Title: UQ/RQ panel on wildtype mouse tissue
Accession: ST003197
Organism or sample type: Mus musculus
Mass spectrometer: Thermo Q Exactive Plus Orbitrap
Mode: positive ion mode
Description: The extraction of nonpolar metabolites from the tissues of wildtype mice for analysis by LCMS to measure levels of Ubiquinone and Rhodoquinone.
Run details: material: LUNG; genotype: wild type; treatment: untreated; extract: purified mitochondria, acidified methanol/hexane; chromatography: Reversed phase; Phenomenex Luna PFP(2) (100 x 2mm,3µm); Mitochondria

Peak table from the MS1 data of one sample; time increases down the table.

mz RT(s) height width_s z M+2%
858.649 366 1.5e4 6 - -
714.447 366 1.3e4 14 - -
785.614 366 1.3e4 6 - -
811.718 366 1.3e4 8 - -
934.873 366 1.2e4 10 - -
974.817 368 1.7e4 9 - -
920.845 368 1.4e4 4 - -
842.680 368 1.3e4 9 - -
753.519 368 2.0e4 7 - -
894.710 368 1.6e4 9 - -
892.835 369 3.1e4 6 - -
791.548 369 1.6e4 9 - -
764.558 369 1.3e4 34 - -
649.438 369 1.8e4 12 - -
687.395 369 1.5e4 2 - -
619.425 369 1.3e4 6 - -
714.588 370 3.4e4 11 1 -
884.785 371 2.4e4 2 - -
900.788 371 1.6e4 7 - -
858.775 371 3.0e4 9 1 -
832.760 371 1.8e4 8 1 -
682.617 371 1.4e4 6 - -
863.707 372 2.0e4 5 - -
731.494 372 1.6e4 13 - -
889.715 372 1.6e4 9 - -
648.465 372 1.3e4 12 - -
793.595 373 2.2e4 27 - -
863.723 373 1.9e4 6 - -
659.518 373 1.5e4 4 - -
770.619 373 1.3e4 10 - -
880.728 374 3.3e4 4 1 41
743.616 374 1.6e4 13 - -
806.739 374 1.6e4 11 - -
885.698 374 1.5e4 10 1 -
774.576 374 1.8e4 6 - -
935.710 374 1.4e4 8 - -
760.577 375 2.1e4 6 - -
601.475 375 1.9e4 5 - -
835.583 375 1.6e4 4 - -
743.624 375 1.4e4 6 - -
